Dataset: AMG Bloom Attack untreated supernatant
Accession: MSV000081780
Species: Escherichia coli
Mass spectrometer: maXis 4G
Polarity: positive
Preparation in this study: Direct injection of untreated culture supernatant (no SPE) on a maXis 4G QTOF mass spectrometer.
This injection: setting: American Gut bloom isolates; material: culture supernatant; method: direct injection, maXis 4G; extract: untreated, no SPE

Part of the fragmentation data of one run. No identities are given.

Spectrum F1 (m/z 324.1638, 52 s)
84.0820: 64, 86.0954: 67, 112.0867: 242, 115.0881: 57, 125.0728: 69, 153.0619: 65, 157.1089: 52, 164.0923: 253, 178.0922: 166, 183.1243: 157, 183.1489: 248, 195.0840: 90, 200.1506: 370, 201.0872: 99, 210.0906: 1000, 211.0849: 54, 212.1052: 58, 213.0888: 244, 229.1536: 155, 235.1289: 50, 244.1418: 51, 255.1105: 83, 268.1277: 53, 269.1613: 369, 272.1362: 915, 273.1389: 165, 292.1650: 529, 301.1637: 187

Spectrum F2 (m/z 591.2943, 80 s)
84.0812: 47, 86.0950: 25, 110.0716: 222, 129.1023: 87, 138.0651: 34, 148.0616: 31, 157.0973: 39, 178.1338: 175, 179.1370: 27, 185.0915: 40, 223.1556: 253, 224.1584: 39, 235.0917: 45, 239.1486: 36, 240.1337: 52, 251.1499: 117, 332.1458: 317, 333.1477: 63, 361.1972: 68, 379.2098: 29, 424.7175: 41, 474.2533: 88, 474.7550: 41, 517.7703: 49, 518.2688: 31, 582.2905: 38, 582.7907: 41, 591.2944: 1000

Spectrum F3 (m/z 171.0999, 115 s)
87.0536: 53, 100.0738: 65, 102.0102: 77, 115.0764: 74, 125.0657: 53, 131.0004: 62, 131.9948: 62, 143.0743: 50, 148.0167: 94, 171.0989: 1000

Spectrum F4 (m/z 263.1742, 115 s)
84.0457: 127, 84.0795: 173, 86.0968: 1000, 87.1031: 127, 95.0626: 115, 104.0532: 846, 108.0404: 150, 113.1010: 131, 116.0689: 304, 120.0771: 512, 129.1057: 135, 141.1054: 146, 147.1145: 165, 156.0785: 346, 157.1320: 558, 171.0820: 135, 185.1354: 142, 186.0990: 108, 195.2393: 119, 199.1226: 127, 201.1221: 108, 217.0795: 127, 217.1328: 123, 219.7778: 138, 244.1652: 584, 245.1712: 219, 251.0767: 173, 261.0827: 135

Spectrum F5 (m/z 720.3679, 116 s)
84.0825: 41, 86.0932: 62, 110.0700: 109, 125.0745: 43, 129.1014: 304, 156.0771: 115, 157.0968: 42, 176.1172: 56, 181.0619: 51, 209.0704: 41, 221.1383: 43, 223.1556: 44, 226.1154: 43, 228.1385: 41, 234.1088: 58, 235.1236: 82, 253.1264: 46, 274.0921: 58, 355.1557: 65, 428.2186: 65, 447.2148: 43, 450.2335: 62, 468.2436: 116, 577.3062: 75, 605.3038: 71, 717.3432: 76, 718.3380: 77, 720.3677: 1000

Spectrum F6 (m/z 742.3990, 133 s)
86.0962: 313, 87.0994: 24, 118.0856: 35, 129.1010: 34, 143.1174: 32, 157.0966: 14, 169.1359: 13, 171.1133: 135, 172.1167: 13, 175.1080: 138, 215.1392: 352, 216.1418: 37, 288.1921: 1000, 289.1954: 124, 290.1978: 14, 338.1353: 13, 455.2137: 279, 456.2180: 65

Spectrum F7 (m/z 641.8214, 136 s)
101.0699: 52, 110.0701: 176, 148.0886: 71, 155.0918: 137, 166.0619: 136, 207.1236: 75, 217.1185: 454, 235.1205: 249, 241.1107: 75, 252.0830: 86, 266.1230: 145, 269.1067: 358, 270.1086: 77, 276.1119: 60, 294.1195: 64, 302.1476: 56, 314.1723: 1000, 315.1759: 152, 346.1513: 53, 363.1781: 141, 380.1735: 54, 397.1662: 247, 398.1713: 66, 485.2413: 185, 485.7437: 122, 533.7659: 152, 534.2679: 62, 641.8217: 669

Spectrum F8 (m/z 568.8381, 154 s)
84.0447: 15, 84.0809: 35, 86.0959: 67, 102.0548: 17, 115.0868: 40, 129.1020: 69, 133.0608: 39, 183.1496: 26, 186.1238: 28, 197.1298: 28, 198.1238: 72, 213.0875: 78, 214.1552: 22, 226.1195: 194, 227.1191: 26, 228.1717: 24, 230.1143: 1000, 231.1158: 127, 242.1531: 15, 243.1370: 15, 284.1256: 16, 329.1824: 36, 339.2037: 76, 340.2035: 13, 348.2075: 18, 404.7520: 14, 468.2446: 50, 469.2468: 16

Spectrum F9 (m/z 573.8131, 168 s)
86.0971: 39, 116.0686: 34, 118.0871: 40, 120.0805: 41, 126.0561: 26, 171.1502: 159, 172.1523: 22, 183.1508: 21, 195.1137: 33, 199.1048: 27, 199.1444: 99, 215.1365: 48, 217.1360: 44, 227.1033: 31, 229.1566: 47, 230.1130: 74, 342.1874: 24, 344.1815: 69, 405.2133: 22, 425.2113: 35, 426.2184: 56, 455.2700: 26, 474.7444: 1000, 475.2457: 597, 475.7480: 142, 476.2491: 33, 480.2535: 32, 508.2409: 28

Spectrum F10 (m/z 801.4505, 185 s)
110.0731: 102, 120.0790: 98, 127.0952: 73, 183.1534: 130, 195.1180: 176, 199.1032: 96, 211.1473: 78, 215.1412: 107, 230.1180: 140, 244.1277: 102, 247.1426: 82, 263.1404: 541, 308.1949: 82, 310.2154: 166, 326.2117: 75, 342.1845: 78, 344.1828: 128, 360.1945: 1000, 361.1994: 298, 395.2724: 96, 426.2672: 75, 518.3035: 75, 594.3269: 118, 610.3467: 96, 621.2742: 78, 627.3164: 82, 638.3254: 115, 798.4359: 128

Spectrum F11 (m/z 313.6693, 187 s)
86.0993: 59, 105.0656: 40, 116.0705: 629, 117.0738: 81, 132.0530: 23, 132.0731: 31, 145.0399: 22, 160.0491: 58, 161.0551: 29, 164.1029: 40, 178.0604: 825, 178.0910: 22, 179.0670: 71, 183.1454: 40, 188.0480: 99, 189.0001: 22, 189.0458: 23, 205.0745: 50, 206.0562: 395, 207.0571: 68, 255.1140: 29, 273.0833: 22, 273.1331: 1000, 274.1465: 96, 299.1791: 23, 301.1321: 412, 302.1319: 58, 312.0995: 25

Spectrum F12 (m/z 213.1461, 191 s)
83.0862: 29, 86.0947: 37, 123.1180: 24, 125.9857: 22, 139.1316: 45, 140.0438: 28, 143.9940: 92, 149.9438: 25, 165.9886: 22, 168.0781: 32, 169.1404: 23, 170.0329: 36, 194.1306: 22, 195.0764: 14, 213.1473: 1000

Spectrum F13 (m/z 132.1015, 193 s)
86.0953: 1000, 113.9846: 55

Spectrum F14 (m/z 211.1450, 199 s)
84.9589: 64, 86.0964: 153, 98.0579: 201, 98.9766: 53, 105.0326: 53, 114.0862: 53, 127.0863: 48, 129.0659: 51, 131.9226: 43, 154.0764: 104, 168.0816: 81, 170.0116: 43, 177.0050: 46, 183.1440: 61, 186.0637: 61, 188.0079: 64, 192.1044: 56, 193.0747: 84, 211.1463: 1000

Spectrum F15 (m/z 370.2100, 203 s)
84.0827: 98, 86.0903: 80, 130.9323: 71, 138.9391: 74, 166.1239: 131, 178.0592: 551, 184.9697: 77, 186.0846: 98, 206.0244: 83, 206.0569: 729, 211.1443: 101, 213.9861: 116, 223.1449: 74, 229.1284: 143, 229.1544: 452, 244.0669: 77, 251.1329: 80, 253.1073: 110, 256.0337: 71, 267.0483: 95, 273.0693: 77, 273.1354: 1000, 274.1339: 137, 301.0245: 80, 301.1297: 530, 302.1258: 74, 316.6725: 104, 320.1110: 92

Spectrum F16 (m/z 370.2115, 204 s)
86.0936: 123, 98.9864: 106, 132.0562: 187, 160.0509: 192, 178.0613: 830, 179.0683: 272, 184.1555: 111, 197.0496: 136, 206.0568: 1000, 215.1359: 123, 229.1202: 140, 229.1527: 328, 232.9193: 119, 242.1379: 140, 245.9403: 106, 246.9250: 128, 273.0990: 174, 273.1363: 936, 274.1301: 179, 292.8047: 136, 301.1284: 685, 303.1304: 247, 303.7654: 119, 306.9904: 157, 308.9902: 128, 319.0412: 196, 329.1374: 111, 352.0095: 136

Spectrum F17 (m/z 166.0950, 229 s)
79.0513: 82, 82.0265: 92, 84.9600: 1000, 120.0822: 560, 121.0805: 60, 123.0864: 79, 124.0878: 304, 125.0756: 117, 143.9953: 63, 149.0019: 63, 149.0654: 44, 162.0103: 218, 166.0975: 408

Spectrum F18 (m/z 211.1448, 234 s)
84.9598: 72, 86.0923: 98, 86.9567: 76, 98.9890: 61, 99.0910: 63, 110.0648: 52, 111.0808: 54, 116.9229: 50, 126.0913: 48, 138.1288: 48, 155.9747: 107, 168.0795: 43, 195.0906: 43, 196.1266: 54, 211.1459: 1000

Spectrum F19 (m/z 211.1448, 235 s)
86.0968: 107, 95.0893: 62, 130.9282: 34, 134.9651: 42, 144.0483: 35, 147.9452: 23, 153.1200: 40, 154.0784: 42, 155.1565: 18, 168.0693: 28, 168.1414: 52, 169.0781: 101, 169.9864: 45, 183.0040: 37, 183.1252: 49, 183.1459: 70, 185.0253: 39, 193.0745: 37, 206.0435: 45, 208.0515: 40, 211.1458: 1000

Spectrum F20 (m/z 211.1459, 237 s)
86.0968: 113, 87.0993: 74, 101.0520: 47, 123.0936: 74, 124.0404: 58, 131.0055: 121, 138.1281: 55, 145.0819: 98, 147.0909: 61, 162.0039: 63, 193.1637: 42, 197.1310: 47, 211.1476: 1000

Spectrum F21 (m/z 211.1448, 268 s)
95.0484: 98, 110.0597: 85, 114.0925: 75, 138.1291: 62, 152.8403: 66, 154.0699: 66, 155.0825: 59, 168.0826: 85, 170.1047: 154, 183.1578: 89, 186.9016: 72, 189.0420: 43, 211.1461: 1000

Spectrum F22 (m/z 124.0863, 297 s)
80.0482: 38, 97.0766: 35, 106.0688: 21, 109.0275: 49, 114.0300: 31, 124.0858: 1000

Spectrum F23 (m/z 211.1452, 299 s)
86.0978: 220, 114.0899: 119, 139.1345: 63, 149.0528: 93, 154.0767: 108, 155.0834: 67, 168.0707: 146, 170.0822: 93, 188.0277: 78, 193.0738: 63, 211.1463: 1000

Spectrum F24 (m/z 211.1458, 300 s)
86.0970: 115, 95.0550: 84, 99.0618: 111, 114.0901: 124, 134.0098: 150, 150.0932: 84, 152.0812: 75, 153.0482: 75, 154.9832: 75, 155.0761: 106, 168.0773: 84, 169.9892: 124, 176.0919: 128, 194.1155: 80, 211.1492: 1000

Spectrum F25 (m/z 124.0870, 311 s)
83.0634: 49, 84.9604: 37, 106.0749: 100, 124.0885: 1000

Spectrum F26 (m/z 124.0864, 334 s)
84.0453: 17, 106.0752: 24, 107.0588: 30, 124.0853: 1000

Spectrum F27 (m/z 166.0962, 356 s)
84.9618: 171, 108.0631: 71, 109.0581: 115, 120.0840: 67, 121.0931: 48, 123.0820: 56, 124.0882: 580, 125.0834: 130, 125.9870: 100, 139.1267: 89, 148.0854: 78, 149.9406: 52, 150.0740: 138, 166.0973: 1000

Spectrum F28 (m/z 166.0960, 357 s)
83.0588: 37, 84.9596: 203, 98.0727: 64, 102.9719: 29, 107.0068: 62, 120.0760: 90, 121.0865: 92, 122.0714: 55, 123.9610: 57, 124.0547: 55, 124.0875: 1000, 125.0733: 45, 125.8388: 35, 131.0583: 45, 143.9944: 107, 148.0879: 29, 149.0805: 49, 162.0006: 49, 166.0971: 501

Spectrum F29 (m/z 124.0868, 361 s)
97.0909: 25, 124.0864: 1000

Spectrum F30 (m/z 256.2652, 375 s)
80.9479: 80, 84.0627: 69, 86.0938: 56, 88.0759: 69, 102.0914: 96, 153.1517: 75, 164.9252: 53, 183.1041: 45, 193.9873: 43, 197.1265: 67, 218.9375: 67, 236.9759: 64, 239.2628: 61, 256.2662: 1000

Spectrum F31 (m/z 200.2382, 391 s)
82.9430: 48, 133.9641: 69, 140.8987: 48, 159.9681: 66, 162.1009: 61, 164.9717: 50, 179.0593: 124, 183.0822: 66, 200.2404: 1000

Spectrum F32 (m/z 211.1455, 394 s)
82.0642: 157, 86.0935: 180, 114.0886: 94, 123.0584: 90, 128.0893: 94, 133.9695: 64, 138.1278: 75, 154.0777: 64, 168.0761: 79, 192.0960: 64, 194.1171: 105, 211.1467: 1000

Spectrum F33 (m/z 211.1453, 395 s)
86.0901: 63, 98.0600: 149, 114.0983: 149, 122.1657: 54, 125.9886: 57, 150.0343: 70, 154.0727: 57, 155.0794: 54, 155.1565: 79, 158.0137: 79, 168.0393: 57, 168.0791: 60, 170.1919: 76, 183.1472: 63, 195.0899: 70, 211.1457: 1000

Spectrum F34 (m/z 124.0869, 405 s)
108.0427: 12, 124.0866: 1000

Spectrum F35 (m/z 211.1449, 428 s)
86.0973: 64, 98.0640: 129, 123.1187: 61, 138.1272: 64, 168.0768: 181, 169.0807: 70, 170.1887: 99, 194.1296: 91, 211.1457: 1000

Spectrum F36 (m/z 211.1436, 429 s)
86.0980: 196, 98.0603: 77, 138.1264: 136, 170.1687: 153, 182.0100: 94, 183.1282: 111, 183.1511: 123, 211.1461: 1000

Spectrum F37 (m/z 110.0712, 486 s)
82.0639: 132, 110.0711: 1000

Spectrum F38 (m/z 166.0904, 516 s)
80.9472: 21, 83.0604: 20, 84.0452: 28, 85.0415: 14, 97.0783: 14, 103.0553: 66, 107.0408: 16, 108.0573: 10, 109.0584: 15, 119.0803: 15, 120.0808: 1000, 121.0841: 102, 123.0427: 15, 123.0951: 19, 124.0868: 563, 125.0741: 53, 125.0897: 50, 126.0717: 31, 131.0498: 20, 137.1077: 15, 139.1014: 15, 148.0852: 18, 149.0588: 21

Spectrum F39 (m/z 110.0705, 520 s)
87.0016: 87, 88.0035: 212, 97.0081: 388, 98.0066: 63, 99.0034: 102, 106.0156: 248, 110.0711: 1000

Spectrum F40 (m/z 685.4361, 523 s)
80.9485: 24, 96.8688: 35, 101.0931: 71, 117.0904: 37, 146.0598: 24, 162.0531: 35, 190.9010: 86, 224.9748: 29, 228.8940: 30, 229.0622: 31, 262.8726: 24, 291.8156: 25, 300.9483: 22, 310.8353: 46, 331.1015: 26, 345.9461: 26, 362.1869: 26, 404.7239: 22, 412.3141: 25, 432.8487: 27, 439.1997: 24, 505.6626: 26, 563.3927: 27, 612.4250: 30, 665.4944: 30, 669.3829: 24, 683.4407: 62, 685.4348: 1000

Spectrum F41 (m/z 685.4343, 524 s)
80.9429: 48, 90.9753: 49, 99.0813: 30, 101.0704: 40, 140.0702: 31, 144.1228: 34, 174.0156: 35, 185.0209: 33, 190.8902: 30, 192.9040: 30, 196.0195: 30, 216.9236: 33, 233.1750: 37, 259.1316: 35, 283.2233: 34, 287.0528: 45, 290.8181: 31, 302.8118: 48, 312.3524: 44, 313.8204: 35, 365.1082: 38, 384.0980: 44, 401.7248: 33, 601.2944: 31, 644.9767: 34, 665.4446: 64, 681.6658: 34, 685.4385: 1000

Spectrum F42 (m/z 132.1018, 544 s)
86.0965: 1000, 97.0076: 171, 107.0107: 89, 118.9632: 38, 132.0999: 529

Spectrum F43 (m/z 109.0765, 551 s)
83.0643: 69, 109.0763: 1000

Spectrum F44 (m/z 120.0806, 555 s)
91.0480: 66, 96.0067: 84, 97.0301: 104, 103.0568: 230, 105.0691: 110, 120.0823: 1000

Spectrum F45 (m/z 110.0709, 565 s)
88.0019: 69, 106.0138: 116, 110.0730: 1000

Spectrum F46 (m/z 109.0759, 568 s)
108.0574: 111, 108.0801: 69, 108.5182: 40, 108.6329: 36, 109.0752: 1000

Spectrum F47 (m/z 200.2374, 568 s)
80.9468: 421, 82.9432: 76, 85.0977: 69, 97.0649: 69, 125.9195: 107, 133.9742: 72, 137.0942: 72, 161.0420: 65, 161.0978: 72, 197.9858: 65, 200.2351: 1000

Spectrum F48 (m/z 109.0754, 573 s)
88.0010: 82, 97.0108: 52, 106.0056: 55, 109.0756: 1000

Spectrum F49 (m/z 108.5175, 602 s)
82.0097: 29, 87.0041: 1000, 88.0043: 203, 92.0431: 49, 93.8613: 49, 95.0028: 81, 95.0144: 110, 96.0101: 584, 97.0102: 227, 97.9542: 39, 98.0128: 208, 98.9396: 56, 99.9467: 44, 105.0156: 225, 106.0152: 340

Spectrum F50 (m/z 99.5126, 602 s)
74.9249: 30, 78.9985: 37, 84.9465: 27, 87.0047: 85, 88.0049: 248, 89.0029: 29, 96.0114: 23, 97.0103: 1000, 97.0304: 38, 98.0101: 192

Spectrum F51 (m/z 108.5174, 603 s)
77.9981: 58, 78.9982: 23, 82.0725: 23, 82.9964: 24, 86.0102: 53, 87.0040: 894, 88.0092: 41, 88.9457: 16, 90.9376: 21, 94.0085: 23, 95.0132: 124, 95.0297: 21, 96.0092: 1000, 96.0634: 16, 97.0095: 103, 97.0273: 28, 98.0132: 65, 99.0140: 20, 99.9468: 43, 101.0082: 13, 104.0180: 22, 105.0150: 178, 106.0162: 65
